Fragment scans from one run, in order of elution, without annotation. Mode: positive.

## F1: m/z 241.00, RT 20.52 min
peaks <- data.frame(mz = c(54.0208, 59.0813, 63.0771, 71.0282, 129.8904, 147.9988, 213.9928, 223.9779, 232.0040),
  height = c(16, 14, 13, 18, 18, 19, 100, 40, 80))

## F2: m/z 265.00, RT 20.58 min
peaks <- data.frame(mz = c(223.9775, 241.9879, 256.0035, 265.0038),
  height = c(31, 100, 29, 79))

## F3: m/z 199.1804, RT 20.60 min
peaks <- data.frame(mz = c(55.0574, 69.0051, 69.0709, 74.0974, 83.0864, 95.0614, 100.0764, 111.1174, 121.1385, 147.9361, 175.9859, 199.1813),
  height = c(2, 2, 17, 100, 4, 2, 30, 14, 2, 2, 3, 36))

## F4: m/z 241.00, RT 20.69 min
peaks <- data.frame(mz = c(65.9398, 92.9440, 213.9935, 223.9782, 232.0037),
  height = c(11, 13, 100, 31, 32))

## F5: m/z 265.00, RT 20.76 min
peaks <- data.frame(mz = c(167.8190, 223.9774, 241.9879, 256.0030, 265.0040),
  height = c(2, 41, 100, 29, 93))

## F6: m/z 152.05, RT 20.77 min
peaks <- data.frame(mz = c(58.0662, 59.0740, 134.0603, 152.0476),
  height = c(23, 28, 2, 100))

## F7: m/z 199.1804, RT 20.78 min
peaks <- data.frame(mz = c(69.0708, 74.0973, 83.0863, 97.1001, 100.0764, 111.1175, 175.9858, 199.1813),
  height = c(17, 100, 3, 2, 33, 17, 3, 26))

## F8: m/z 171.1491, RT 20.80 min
peaks <- data.frame(mz = c(72.0454, 83.0864, 89.0718, 171.1497),
  height = c(46, 9, 89, 100))

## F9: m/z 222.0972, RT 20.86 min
peaks <- data.frame(mz = c(103.0392, 176.0921, 184.2064, 188.1583, 222.0973),
  height = c(11, 75, 8, 8, 100))

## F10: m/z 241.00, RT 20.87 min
peaks <- data.frame(mz = c(213.9930, 223.9772, 230.9165, 232.0046),
  height = c(100, 30, 17, 67))

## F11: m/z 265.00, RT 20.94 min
peaks <- data.frame(mz = c(223.9774, 241.9879, 256.0043),
  height = c(34, 100, 21))

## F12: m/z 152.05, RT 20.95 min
peaks <- data.frame(mz = c(58.0662, 59.0740, 74.9317, 100.9427, 138.0168, 152.0477),
  height = c(20, 30, 2, 2, 2, 100))

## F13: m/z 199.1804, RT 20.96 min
peaks <- data.frame(mz = c(69.0709, 71.0329, 71.0627, 72.0455, 74.0974, 83.0811, 83.0865, 100.0764, 111.1173, 111.9737, 134.0962, 175.9860, 199.1809),
  height = c(17, 2, 2, 3, 100, 2, 3, 30, 16, 2, 3, 5, 32))

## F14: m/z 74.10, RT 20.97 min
peaks <- data.frame(mz = c(71.8540, 74.0974),
  height = c(2, 100))

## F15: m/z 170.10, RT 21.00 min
peaks <- data.frame(mz = c(72.0453, 89.0718, 125.9490, 170.0968),
  height = c(32, 100, 4, 79))

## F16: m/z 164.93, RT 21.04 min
peaks <- data.frame(mz = c(56.0507, 62.9827, 91.9539, 102.0560, 119.0192, 142.0352, 160.0459, 164.9305),
  height = c(4, 21, 4, 27, 16, 39, 4, 100))

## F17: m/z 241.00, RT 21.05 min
peaks <- data.frame(mz = c(71.9538, 107.8709, 121.9698, 136.8395, 157.8890, 193.1040, 213.9938, 214.9716, 223.9778, 232.0030, 241.0039),
  height = c(4, 4, 4, 4, 5, 4, 32, 4, 18, 29, 100))

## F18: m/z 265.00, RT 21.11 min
peaks <- data.frame(mz = c(223.9775, 241.9881, 256.0041),
  height = c(44, 100, 27))

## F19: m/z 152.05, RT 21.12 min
peaks <- data.frame(mz = c(58.0662, 59.0741, 77.9128, 152.0478),
  height = c(22, 26, 2, 100))

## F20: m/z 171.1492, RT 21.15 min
peaks <- data.frame(mz = c(72.0454, 83.0864, 89.0718, 171.1497),
  height = c(47, 9, 90, 100))

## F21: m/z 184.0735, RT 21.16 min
peaks <- data.frame(mz = c(60.0818, 86.0973, 125.0003, 184.0739),
  height = c(11, 44, 20, 100))

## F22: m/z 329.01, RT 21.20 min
peaks <- data.frame(mz = c(98.9848, 174.9927, 176.9899, 304.6756),
  height = c(100, 13, 12, 4))

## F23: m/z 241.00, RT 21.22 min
peaks <- data.frame(mz = c(75.0386, 104.0518, 213.9930, 223.9781, 232.0037),
  height = c(11, 13, 96, 27, 100))

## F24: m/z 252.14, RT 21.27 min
peaks <- data.frame(mz = c(52.0640, 74.0179, 93.1114, 98.9848, 104.1079, 121.1353, 174.9931, 232.8353, 241.9879),
  height = c(6, 6, 7, 100, 61, 7, 7, 7, 50))

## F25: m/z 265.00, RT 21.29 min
peaks <- data.frame(mz = c(223.9775, 241.9879, 256.0042),
  height = c(35, 100, 23))

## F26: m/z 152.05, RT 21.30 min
peaks <- data.frame(mz = c(50.9954, 58.0662, 59.0740, 152.0476),
  height = c(1, 23, 26, 100))

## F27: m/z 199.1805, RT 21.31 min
peaks <- data.frame(mz = c(69.0709, 74.0974, 83.0863, 100.0764, 111.1175, 137.9379, 157.9759, 175.9861, 199.1817),
  height = c(14, 100, 3, 24, 19, 2, 3, 5, 29))

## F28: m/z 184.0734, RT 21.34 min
peaks <- data.frame(mz = c(60.0819, 86.0973, 101.0485, 125.0002, 184.0739),
  height = c(14, 52, 2, 22, 100))

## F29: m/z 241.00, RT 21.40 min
peaks <- data.frame(mz = c(213.9931, 223.9778, 232.0056),
  height = c(100, 22, 75))

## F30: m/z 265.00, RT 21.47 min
peaks <- data.frame(mz = c(223.9772, 241.9880, 242.0127, 256.0037, 265.0040),
  height = c(31, 100, 3, 24, 72))

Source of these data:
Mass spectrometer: Q Exactive
Preparation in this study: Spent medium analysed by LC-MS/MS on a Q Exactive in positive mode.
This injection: material: spent medium; run type: medium control; treatment: no bacteria (control); method: Q Exactive, positive mode, LC-MS/MS
Project: Avena isolates exudates uptake
